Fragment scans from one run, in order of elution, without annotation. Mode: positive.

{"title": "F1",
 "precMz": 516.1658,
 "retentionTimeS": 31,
 "peaks": [[325.105, 10], [324.110, 21], [323.106, 97], [305.099, 13], [295.112, 12], [276.144, 15], [230.141, 9], [229.063, 10], [191.081, 15], [190.071, 15], [189.070, 100], [174.058, 16], [163.087, 15], [160.044, 48], [143.064, 11], [132.066, 58], [114.054, 24], [107.049, 16]]}

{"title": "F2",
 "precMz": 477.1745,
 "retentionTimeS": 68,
 "peaks": [[477.171, 20], [459.161, 8], [327.120, 6], [301.145, 15], [192.105, 12], [191.103, 100], [130.086, 4]]}

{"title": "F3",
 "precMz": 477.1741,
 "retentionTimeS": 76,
 "peaks": [[477.172, 13], [460.172, 2], [459.167, 3], [302.147, 2], [301.142, 11], [255.138, 2], [192.106, 11], [191.105, 100], [175.035, 1], [174.078, 6], [150.065, 3], [141.018, 1], [93.033, 2]]}

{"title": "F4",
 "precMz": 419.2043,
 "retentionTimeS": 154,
 "peaks": [[269.114, 5], [192.108, 26], [191.106, 100]]}

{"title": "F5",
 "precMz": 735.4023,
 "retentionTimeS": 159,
 "peaks": [[735.406, 29], [567.317, 5], [486.207, 4], [462.272, 7], [372.198, 17], [371.192, 100], [366.227, 4], [365.220, 11], [337.227, 7], [312.107, 6], [311.104, 11], [294.181, 5], [275.142, 4], [274.139, 15], [266.153, 13], [177.054, 4], [169.097, 9], [70.067, 5]]}

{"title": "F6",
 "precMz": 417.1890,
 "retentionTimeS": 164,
 "peaks": [[417.189, 5], [399.176, 7], [327.158, 13], [309.150, 4], [307.154, 2], [302.144, 11], [301.142, 64], [290.142, 3], [289.142, 5], [253.118, 5], [245.112, 2], [241.117, 3], [218.122, 5], [217.120, 37], [192.107, 9], [191.104, 100], [150.067, 3], [99.044, 3]]}

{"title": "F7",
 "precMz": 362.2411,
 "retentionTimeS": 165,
 "peaks": [[362.242, 100], [160.044, 14], [129.066, 1], [120.080, 3], [114.039, 5], [113.034, 2]]}

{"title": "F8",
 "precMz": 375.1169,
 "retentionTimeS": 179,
 "peaks": [[349.085, 36], [331.073, 17], [323.107, 11], [275.068, 9], [255.044, 20], [243.043, 12], [217.062, 24], [191.081, 13], [189.069, 51], [162.055, 23], [161.043, 10], [160.043, 100], [134.060, 17], [128.052, 10], [122.060, 30], [114.037, 51], [107.049, 34], [87.027, 13]]}

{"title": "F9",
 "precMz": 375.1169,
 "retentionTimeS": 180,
 "peaks": [[349.086, 48], [331.075, 12], [323.107, 12], [255.043, 20], [243.042, 17], [217.061, 24], [191.081, 9], [189.069, 45], [187.054, 17], [174.058, 9], [163.086, 11], [162.054, 19], [160.043, 100], [134.060, 11], [122.060, 26], [114.037, 53], [107.049, 34], [87.027, 13]]}

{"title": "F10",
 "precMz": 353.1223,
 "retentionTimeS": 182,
 "peaks": [[349.086, 30], [331.078, 15], [323.108, 22], [255.043, 36], [243.044, 10], [209.039, 11], [191.081, 12], [189.068, 98], [187.055, 17], [174.058, 18], [163.086, 18], [162.056, 21], [160.043, 100], [128.053, 17], [122.061, 37], [114.037, 44], [107.049, 37], [87.026, 16]]}

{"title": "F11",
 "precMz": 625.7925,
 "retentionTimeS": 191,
 "peaks": [[624.034, 19], [623.032, 100], [622.030, 43], [558.017, 3], [542.013, 2], [541.007, 8], [540.004, 6], [478.988, 2], [477.992, 4], [476.993, 2], [475.999, 2], [455.984, 3], [415.977, 2], [413.982, 2], [393.972, 4], [331.956, 2], [287.947, 2], [269.937, 2]]}

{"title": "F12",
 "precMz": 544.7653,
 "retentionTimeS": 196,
 "peaks": [[537.761, 1], [537.265, 7], [536.765, 23], [536.262, 58], [535.761, 100], [479.137, 2], [457.208, 2], [455.233, 2], [431.334, 2], [430.334, 7], [215.135, 2], [161.133, 2], [145.051, 4], [140.107, 2], [136.075, 2], [128.071, 5], [100.076, 3], [97.027, 2]]}

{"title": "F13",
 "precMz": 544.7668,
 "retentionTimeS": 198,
 "peaks": [[537.267, 9], [536.761, 23], [536.264, 57], [535.760, 100], [535.249, 5], [534.758, 4], [511.250, 3], [469.748, 5], [457.214, 5], [448.342, 3], [430.334, 8], [215.140, 14], [147.118, 7], [145.049, 4], [136.075, 9], [128.073, 5], [115.039, 4], [100.074, 3]]}

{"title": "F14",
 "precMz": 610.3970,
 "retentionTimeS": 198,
 "peaks": [[608.370, 3], [602.301, 3], [594.391, 14], [593.386, 48], [592.384, 100], [591.371, 3], [590.365, 5], [369.176, 3], [300.184, 4], [256.217, 3], [213.127, 4], [183.147, 6], [173.093, 5], [136.076, 9], [128.069, 5], [110.072, 3], [100.075, 4]]}

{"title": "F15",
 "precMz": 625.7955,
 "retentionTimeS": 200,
 "peaks": [[624.034, 21], [623.033, 100], [622.030, 56], [617.296, 2], [559.025, 3], [558.022, 5], [541.007, 12], [540.004, 9], [478.996, 3], [477.987, 5], [476.998, 2], [475.997, 4], [455.981, 3], [413.978, 3], [393.978, 2], [353.948, 2], [351.964, 2], [331.952, 2]]}

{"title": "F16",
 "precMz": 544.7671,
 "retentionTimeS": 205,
 "peaks": [[537.269, 5], [536.763, 24], [536.264, 68], [535.761, 100], [457.703, 2], [457.199, 2], [431.335, 2], [430.334, 6], [229.155, 15], [217.119, 2], [201.088, 4], [174.093, 2], [173.091, 2], [140.110, 2], [128.071, 8], [97.028, 3], [86.095, 2], [70.065, 2]]}

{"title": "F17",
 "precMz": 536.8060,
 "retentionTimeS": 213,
 "peaks": [[528.268, 11], [527.759, 15], [412.253, 9], [337.151, 10], [325.225, 18], [286.145, 10], [268.129, 14], [230.158, 21], [229.155, 100], [226.154, 53], [199.108, 10], [185.092, 22], [171.114, 10], [160.042, 11], [157.096, 39], [129.102, 35], [120.080, 17], [70.065, 29]]}

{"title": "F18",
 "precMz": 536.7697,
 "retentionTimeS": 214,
 "peaks": [[535.252, 3], [534.757, 6], [529.773, 2], [529.268, 6], [528.766, 20], [528.265, 61], [527.763, 100], [461.752, 2], [457.204, 2], [414.338, 5], [329.078, 2], [229.156, 3], [226.156, 3], [185.092, 2], [157.098, 2], [145.050, 2], [112.075, 8], [84.081, 3]]}

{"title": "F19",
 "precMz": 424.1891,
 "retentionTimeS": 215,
 "peaks": [[304.176, 8], [301.135, 7], [208.101, 7], [181.106, 14], [180.102, 100], [147.115, 4], [124.074, 12]]}

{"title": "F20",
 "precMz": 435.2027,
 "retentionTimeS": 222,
 "peaks": [[435.202, 4], [432.356, 3], [313.132, 3], [312.129, 19], [311.127, 100], [310.119, 33], [310.085, 2], [293.118, 4], [264.115, 2], [252.114, 2], [250.105, 2], [249.105, 3], [180.103, 4], [166.087, 3], [147.059, 2], [124.076, 2], [120.079, 2], [85.029, 4]]}

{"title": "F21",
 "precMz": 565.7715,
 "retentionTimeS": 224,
 "peaks": [[565.771, 24], [557.272, 5], [556.769, 4], [537.263, 5], [536.764, 15], [536.264, 69], [535.761, 100], [527.760, 6], [527.258, 20], [526.755, 41], [512.746, 7], [512.242, 15], [457.706, 19], [457.207, 38], [430.330, 4], [161.135, 7], [145.050, 5], [121.065, 7]]}

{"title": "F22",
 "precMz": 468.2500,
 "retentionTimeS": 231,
 "peaks": [[468.250, 9], [346.178, 2], [345.177, 23], [344.173, 100], [343.165, 16], [286.163, 3], [285.160, 19], [283.148, 1], [271.145, 4], [225.140, 2], [212.130, 2], [211.123, 2], [156.077, 2], [121.089, 1], [110.072, 1]]}

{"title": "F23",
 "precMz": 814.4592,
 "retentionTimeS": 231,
 "peaks": [[814.459, 77], [797.451, 8], [796.446, 9], [756.448, 13], [755.440, 62], [754.438, 100], [737.429, 22], [736.425, 23], [709.385, 6], [707.414, 11], [301.153, 11], [256.210, 7], [255.207, 16], [231.100, 5], [173.124, 6], [147.119, 5], [145.051, 9]]}

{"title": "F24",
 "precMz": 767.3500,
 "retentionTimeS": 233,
 "peaks": [[767.350, 64], [765.333, 14], [749.339, 2], [645.285, 2], [644.282, 5], [643.272, 8], [642.266, 9], [641.252, 2], [640.249, 1], [624.251, 1], [522.208, 1], [521.207, 7], [520.202, 30], [519.198, 100], [502.191, 1], [501.191, 5], [343.169, 2]]}

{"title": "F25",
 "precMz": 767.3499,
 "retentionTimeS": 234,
 "peaks": [[767.350, 59], [765.333, 10], [750.342, 2], [749.339, 2], [646.291, 1], [645.287, 2], [644.280, 5], [643.273, 7], [642.265, 8], [641.254, 1], [521.204, 9], [520.202, 34], [519.197, 100], [502.193, 3], [501.188, 7], [343.168, 2]]}

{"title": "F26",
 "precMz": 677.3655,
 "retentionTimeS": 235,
 "peaks": [[677.364, 100], [675.353, 6], [674.854, 8], [674.358, 9], [481.277, 4], [431.206, 5], [430.200, 17], [349.187, 3], [305.160, 3], [214.155, 5], [129.102, 7], [86.096, 3]]}

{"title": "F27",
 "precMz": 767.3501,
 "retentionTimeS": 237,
 "peaks": [[767.352, 48], [765.338, 6], [749.340, 2], [645.289, 2], [644.280, 6], [643.273, 7], [642.264, 9], [640.253, 2], [592.318, 2], [591.317, 4], [522.200, 2], [521.201, 9], [520.204, 36], [519.197, 100], [501.193, 3], [344.171, 3], [343.168, 4], [86.097, 2]]}

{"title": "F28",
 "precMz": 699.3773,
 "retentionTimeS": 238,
 "peaks": [[699.378, 100], [696.868, 6], [696.366, 13], [644.018, 5], [566.655, 3], [525.287, 3], [450.158, 3], [217.135, 8], [180.101, 4]]}

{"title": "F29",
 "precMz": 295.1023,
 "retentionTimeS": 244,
 "peaks": [[286.164, 16], [285.161, 97], [284.151, 18], [283.147, 22], [271.142, 23], [270.139, 23], [225.142, 39], [224.132, 28], [212.131, 42], [211.123, 100], [180.106, 17], [164.070, 58], [136.076, 50], [125.081, 57], [124.075, 100], [110.060, 82], [106.066, 18], [97.032, 16]]}

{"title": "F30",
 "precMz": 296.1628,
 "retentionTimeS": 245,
 "peaks": [[286.162, 22], [285.158, 77], [283.146, 19], [271.143, 19], [270.137, 17], [269.132, 15], [225.139, 28], [224.132, 12], [212.129, 22], [211.123, 51], [180.101, 16], [164.070, 45], [136.076, 28], [126.087, 10], [125.082, 47], [124.076, 100], [110.060, 48], [96.080, 12]]}

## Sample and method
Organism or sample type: Homo sapiens
MS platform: maXis
Preparation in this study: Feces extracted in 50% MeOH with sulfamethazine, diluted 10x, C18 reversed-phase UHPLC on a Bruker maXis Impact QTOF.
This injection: extract: 50% methanol; material: feces; treatment: no buffer; method: C18 RP-UHPLC, Bruker maXis Impact; clinical group: HIV infection with opioid and methamphetamine addiction
Project: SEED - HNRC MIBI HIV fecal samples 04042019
